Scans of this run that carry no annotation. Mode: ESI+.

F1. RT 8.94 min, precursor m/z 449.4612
mz = [177.067, 191.070, 283.126, 284.120, 285.131, 286.148, 297.190, 421.200, 431.145, 432.149]
y = [104, 613, 117, 104, 1000, 193, 137, 268, 752, 211]

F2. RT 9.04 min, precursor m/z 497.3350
mz = [191.054, 285.148, 286.153, 421.206, 422.159, 435.240, 453.193, 454.187, 465.115, 466.103]
y = [30, 90, 29, 718, 229, 36, 1000, 260, 156, 40]

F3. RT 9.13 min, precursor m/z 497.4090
mz = [285.120, 403.172, 421.180, 422.195, 423.149, 435.204, 453.180, 454.181, 465.096, 479.147]
y = [128, 54, 1000, 334, 56, 60, 930, 224, 219, 52]

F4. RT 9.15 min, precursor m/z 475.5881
mz = [177.054, 191.052, 311.137, 312.117, 429.200, 430.195, 447.171, 448.216, 457.142, 458.118]
y = [66, 216, 294, 64, 72, 53, 195, 65, 1000, 300]

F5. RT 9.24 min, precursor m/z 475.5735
mz = [191.064, 203.095, 311.170, 323.136, 429.153, 447.197, 448.185, 449.201, 457.140, 458.123]
y = [264, 85, 319, 65, 102, 244, 74, 113, 1000, 328]

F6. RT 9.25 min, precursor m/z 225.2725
mz = [123.027, 165.019, 166.030, 176.022, 183.084, 189.116, 191.142, 205.025, 221.053]
y = [101, 1000, 127, 84, 21, 32, 225, 43, 39]

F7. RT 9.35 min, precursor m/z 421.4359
mz = [137.083, 163.099, 191.030, 229.067, 239.129, 259.095, 285.114, 286.133, 297.126, 298.113]
y = [26, 29, 137, 23, 21, 47, 1000, 176, 45, 25]

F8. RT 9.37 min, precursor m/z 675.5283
mz = [389.102, 505.098, 511.099, 523.097, 524.091, 613.119, 621.078, 639.060, 657.078, 658.076]
y = [183, 208, 142, 1000, 267, 124, 121, 201, 649, 185]

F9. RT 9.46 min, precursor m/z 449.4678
mz = [135.122, 191.062, 283.183, 284.126, 285.113, 286.154, 297.197, 421.208, 431.122, 432.153]
y = [81, 420, 117, 128, 1000, 113, 140, 207, 827, 212]

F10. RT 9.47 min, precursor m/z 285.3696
mz = [119.135, 121.122, 137.058, 165.051, 177.043, 189.048, 191.091, 197.095, 239.113, 267.103]
y = [130, 356, 187, 1000, 664, 148, 170, 128, 190, 293]

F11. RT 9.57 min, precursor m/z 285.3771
mz = [119.102, 121.140, 137.112, 165.043, 177.065, 179.045, 189.028, 191.080, 239.081, 267.089]
y = [188, 314, 176, 1000, 441, 173, 109, 203, 187, 145]

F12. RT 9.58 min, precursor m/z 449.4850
mz = [165.043, 191.068, 283.164, 284.138, 285.133, 286.126, 297.139, 421.164, 431.157, 432.145]
y = [111, 462, 155, 112, 856, 136, 146, 257, 1000, 280]

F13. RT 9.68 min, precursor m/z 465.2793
mz = [191.077, 285.141, 301.155, 403.253, 419.174, 421.264, 437.174, 445.254, 446.274, 447.160]
y = [697, 925, 297, 412, 271, 921, 446, 1000, 335, 701]

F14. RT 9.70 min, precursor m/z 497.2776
mz = [285.184, 333.173, 421.160, 422.157, 453.194, 454.231, 463.161, 465.137, 479.088, 480.116]
y = [188, 663, 1000, 303, 982, 197, 167, 321, 551, 161]

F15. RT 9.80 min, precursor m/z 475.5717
mz = [177.071, 189.036, 191.064, 309.120, 311.116, 429.125, 447.191, 448.195, 457.183, 458.142]
y = [101, 126, 492, 109, 528, 198, 531, 175, 1000, 214]

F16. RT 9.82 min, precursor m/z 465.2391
mz = [191.076, 285.133, 301.158, 419.133, 421.186, 437.163, 445.234, 447.144, 448.168, 449.161]
y = [921, 1000, 271, 328, 647, 431, 244, 849, 246, 243]

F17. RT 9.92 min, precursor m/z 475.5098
mz = [191.037, 311.148, 312.187, 323.198, 429.239, 447.192, 448.133, 449.132, 457.180, 458.166]
y = [371, 612, 119, 141, 195, 583, 159, 192, 1000, 357]

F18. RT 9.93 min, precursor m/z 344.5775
mz = [118.036, 120.145, 153.147, 163.116, 255.241, 268.208, 300.316, 301.237, 326.148, 327.073]
y = [139, 860, 63, 64, 56, 92, 1000, 75, 74, 89]

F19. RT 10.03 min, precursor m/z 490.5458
mz = [256.008, 436.258, 437.251, 447.244, 454.268, 455.275, 456.284, 472.271, 473.264, 474.285]
y = [55, 212, 44, 31, 876, 292, 32, 1000, 334, 41]

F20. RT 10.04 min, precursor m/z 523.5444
mz = [180.118, 234.121, 244.113, 245.186, 262.112, 263.125, 280.134, 362.179, 363.156, 506.208]
y = [215, 196, 775, 112, 1000, 166, 322, 736, 161, 94]

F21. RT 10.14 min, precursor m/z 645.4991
mz = [481.096, 493.091, 494.088, 581.101, 583.110, 591.097, 609.065, 610.064, 627.087, 628.052]
y = [158, 1000, 311, 293, 152, 233, 447, 133, 720, 262]

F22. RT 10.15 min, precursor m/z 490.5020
mz = [228.175, 244.129, 328.204, 362.198, 449.137, 454.298, 455.284, 461.167, 472.289, 473.242]
y = [161, 234, 155, 223, 224, 677, 223, 129, 1000, 425]

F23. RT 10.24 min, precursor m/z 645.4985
mz = [481.092, 493.093, 494.108, 565.128, 581.078, 591.080, 592.072, 609.084, 627.083, 628.077]
y = [148, 1000, 218, 138, 260, 286, 146, 493, 870, 296]

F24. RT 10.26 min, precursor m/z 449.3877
mz = [191.080, 192.052, 283.140, 285.117, 286.139, 297.111, 403.152, 421.205, 431.131, 432.175]
y = [406, 74, 105, 664, 151, 115, 86, 231, 1000, 328]

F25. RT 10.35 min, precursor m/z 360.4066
mz = [156.078, 170.108, 175.157, 176.198, 177.155, 186.059, 332.184, 333.240, 342.183, 343.182]
y = [40, 57, 175, 38, 80, 62, 368, 57, 1000, 220]

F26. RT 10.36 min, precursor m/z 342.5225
mz = [173.120, 211.102, 213.131, 225.132, 247.099, 283.077, 286.146, 288.176, 300.120, 312.237]
y = [131, 212, 373, 117, 144, 186, 174, 1000, 462, 138]

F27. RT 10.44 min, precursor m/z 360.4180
mz = [156.075, 170.093, 175.174, 177.155, 186.056, 205.229, 332.199, 333.224, 342.149, 343.144]
y = [32, 68, 138, 106, 36, 37, 391, 78, 1000, 229]

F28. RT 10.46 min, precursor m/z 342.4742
mz = [173.137, 213.133, 227.146, 274.122, 283.080, 286.086, 288.151, 289.139, 300.130, 325.143]
y = [145, 239, 191, 215, 302, 219, 1000, 139, 602, 193]

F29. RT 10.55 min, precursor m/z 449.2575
mz = [177.073, 191.051, 216.037, 283.153, 285.134, 286.183, 297.103, 421.226, 431.143, 432.134]
y = [101, 390, 83, 92, 598, 84, 112, 188, 1000, 242]

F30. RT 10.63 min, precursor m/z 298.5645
mz = [123.022, 190.177, 215.084, 219.116, 241.053, 258.115, 264.194, 270.272, 279.186, 280.054]
y = [451, 418, 259, 661, 345, 917, 195, 576, 1000, 236]

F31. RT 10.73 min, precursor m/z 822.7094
mz = [384.131, 385.181, 400.169, 401.131, 561.171, 645.238, 661.253, 662.264, 663.268, 803.368]
y = [704, 194, 424, 150, 359, 384, 1000, 308, 278, 161]

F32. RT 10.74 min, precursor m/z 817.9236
mz = [743.313, 782.334, 783.342, 800.312, 801.289]
y = [21, 163, 115, 1000, 385]

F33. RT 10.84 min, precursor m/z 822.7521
mz = [384.168, 400.167, 561.191, 645.261, 661.257, 662.270, 663.267, 764.305, 765.298, 803.334]
y = [651, 375, 240, 434, 850, 322, 1000, 533, 218, 221]

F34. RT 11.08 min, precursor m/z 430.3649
mz = [214.097, 311.294, 358.212, 388.266, 394.276, 395.295, 410.292, 412.261, 413.254]
y = [42, 49, 34, 29, 102, 30, 25, 1000, 298]

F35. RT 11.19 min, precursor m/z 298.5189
mz = [123.022, 187.022, 215.053, 237.147, 238.241, 241.177, 260.835, 268.265, 279.230, 281.201]
y = [183, 175, 175, 416, 139, 147, 134, 137, 382, 1000]

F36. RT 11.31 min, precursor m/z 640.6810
mz = [186.189, 196.086, 197.127, 214.124, 427.279, 445.203, 527.257, 528.241, 612.079, 612.318]
y = [96, 1000, 92, 584, 294, 111, 459, 263, 88, 69]

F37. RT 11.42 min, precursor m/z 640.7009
mz = [186.102, 196.100, 197.088, 214.114, 215.124, 427.267, 428.231, 527.308, 528.227, 612.342]
y = [79, 1000, 102, 457, 76, 134, 75, 327, 72, 129]

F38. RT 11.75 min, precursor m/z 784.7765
mz = [234.073, 244.118, 245.200, 262.126, 263.124, 362.132, 523.200, 540.949, 541.172, 756.352]
y = [92, 440, 95, 1000, 101, 84, 268, 71, 77, 110]

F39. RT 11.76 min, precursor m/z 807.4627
mz = [266.069, 284.142, 384.141, 385.159, 386.150, 545.205, 546.204, 645.277, 646.220, 647.246]
y = [91, 46, 687, 205, 37, 296, 107, 1000, 316, 44]

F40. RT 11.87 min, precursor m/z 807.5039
mz = [266.096, 284.141, 384.155, 385.142, 402.160, 545.198, 546.178, 645.240, 646.220, 647.282]
y = [98, 49, 648, 219, 72, 414, 142, 1000, 366, 86]

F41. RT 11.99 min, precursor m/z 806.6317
mz = [266.146, 384.149, 385.136, 545.204, 546.197, 645.240, 646.196, 647.223, 786.374, 787.328]
y = [105, 766, 208, 341, 90, 1000, 291, 58, 57, 114]

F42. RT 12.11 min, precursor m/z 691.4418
mz = [232.107, 350.174, 351.170, 364.150, 365.187, 368.225, 463.214, 477.281, 577.269, 578.317]
y = [81, 555, 154, 267, 98, 40, 145, 107, 1000, 262]

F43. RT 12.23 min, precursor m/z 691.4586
mz = [232.105, 350.191, 351.182, 364.192, 365.174, 463.204, 464.217, 477.243, 577.276, 578.239]
y = [78, 548, 93, 268, 57, 200, 43, 94, 1000, 246]

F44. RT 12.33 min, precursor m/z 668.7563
mz = [196.147, 210.147, 211.127, 214.098, 228.149, 441.256, 455.261, 555.265, 556.276, 640.341]
y = [293, 1000, 107, 248, 573, 187, 134, 510, 84, 257]

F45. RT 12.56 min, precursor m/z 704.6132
mz = [232.118, 350.234, 364.176, 365.198, 382.182, 477.273, 478.263, 591.293, 592.269, 593.300]
y = [93, 56, 1000, 198, 93, 308, 59, 949, 142, 68]

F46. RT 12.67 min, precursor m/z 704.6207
mz = [232.101, 364.193, 365.211, 366.167, 382.215, 477.259, 478.277, 591.283, 592.278, 685.348]
y = [114, 1000, 260, 47, 62, 240, 61, 906, 208, 85]

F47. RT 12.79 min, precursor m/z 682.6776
mz = [210.145, 211.140, 228.131, 229.206, 455.250, 456.262, 569.269, 570.318, 654.338, 655.458]
y = [1000, 142, 511, 59, 239, 60, 349, 147, 206, 82]

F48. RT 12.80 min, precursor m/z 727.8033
mz = [210.144, 228.143, 502.044, 569.328, 654.409, 681.823, 682.373, 683.346, 684.358]
y = [114, 110, 32, 25, 28, 23, 1000, 278, 28]

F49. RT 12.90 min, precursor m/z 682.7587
mz = [200.093, 210.120, 211.138, 228.136, 229.185, 455.254, 569.308, 570.250, 654.320, 655.262]
y = [63, 1000, 80, 570, 60, 253, 400, 101, 176, 54]

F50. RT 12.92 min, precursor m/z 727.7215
mz = [210.130, 228.122, 455.270, 502.046, 502.589, 503.088, 569.355, 654.399, 682.368, 683.343]
y = [157, 68, 29, 95, 82, 27, 27, 34, 1000, 298]

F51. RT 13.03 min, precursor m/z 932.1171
mz = [350.212, 477.260, 577.313, 578.316, 595.299, 596.301, 704.377, 804.479, 805.490, 912.519]
y = [99, 90, 1000, 346, 294, 85, 197, 516, 158, 394]

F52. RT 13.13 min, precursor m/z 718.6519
mz = [232.151, 364.223, 365.205, 378.225, 477.233, 491.255, 591.291, 605.325, 606.239, 699.369]
y = [134, 1000, 194, 446, 173, 246, 636, 757, 147, 180]

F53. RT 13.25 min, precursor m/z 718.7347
mz = [232.110, 364.191, 365.183, 378.234, 477.241, 491.265, 591.304, 592.334, 605.312, 606.331]
y = [130, 975, 184, 540, 127, 308, 510, 130, 1000, 268]

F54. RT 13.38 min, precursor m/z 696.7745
mz = [210.174, 224.145, 228.139, 229.108, 242.137, 469.277, 569.268, 583.318, 584.313, 668.374]
y = [829, 1000, 651, 197, 257, 180, 269, 348, 207, 220]

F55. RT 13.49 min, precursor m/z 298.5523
mz = [145.053, 163.173, 171.147, 184.116, 232.999, 252.776, 279.014, 280.336, 281.084, 296.334]
y = [498, 708, 616, 804, 617, 949, 1000, 779, 832, 544]

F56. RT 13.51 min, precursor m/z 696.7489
mz = [210.151, 224.178, 228.175, 242.183, 514.982, 583.270, 649.329, 661.465, 666.589, 679.282]
y = [902, 1000, 608, 273, 362, 265, 333, 269, 944, 281]

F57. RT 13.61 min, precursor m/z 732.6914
mz = [246.166, 364.209, 378.236, 379.220, 491.277, 605.329, 606.314, 619.315, 712.424, 713.416]
y = [167, 635, 879, 162, 262, 1000, 256, 326, 191, 163]

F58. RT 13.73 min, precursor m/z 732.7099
mz = [246.130, 364.195, 378.204, 379.188, 491.268, 605.284, 606.235, 619.343, 620.285, 713.433]
y = [164, 493, 1000, 191, 313, 947, 129, 542, 120, 129]

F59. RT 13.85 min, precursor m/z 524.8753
mz = [177.106, 270.242, 283.208, 327.209, 479.144, 480.181, 506.198, 507.347, 508.335, 509.347]
y = [30, 40, 66, 384, 77, 32, 151, 1000, 205, 381]

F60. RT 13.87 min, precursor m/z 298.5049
mz = [219.236, 238.149, 250.757, 252.774, 262.147, 268.148, 269.178, 278.334, 279.160, 280.295]
y = [396, 376, 822, 401, 232, 483, 631, 211, 1000, 249]

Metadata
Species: Fungi
Instrument: amaZon X
Preparation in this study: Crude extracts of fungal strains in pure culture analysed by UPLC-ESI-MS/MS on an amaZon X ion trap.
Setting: root endosphere isolate
Method: UPLC-ESI-MS/MS, amaZon X
Material: crude extract of pure fungal culture
Dataset: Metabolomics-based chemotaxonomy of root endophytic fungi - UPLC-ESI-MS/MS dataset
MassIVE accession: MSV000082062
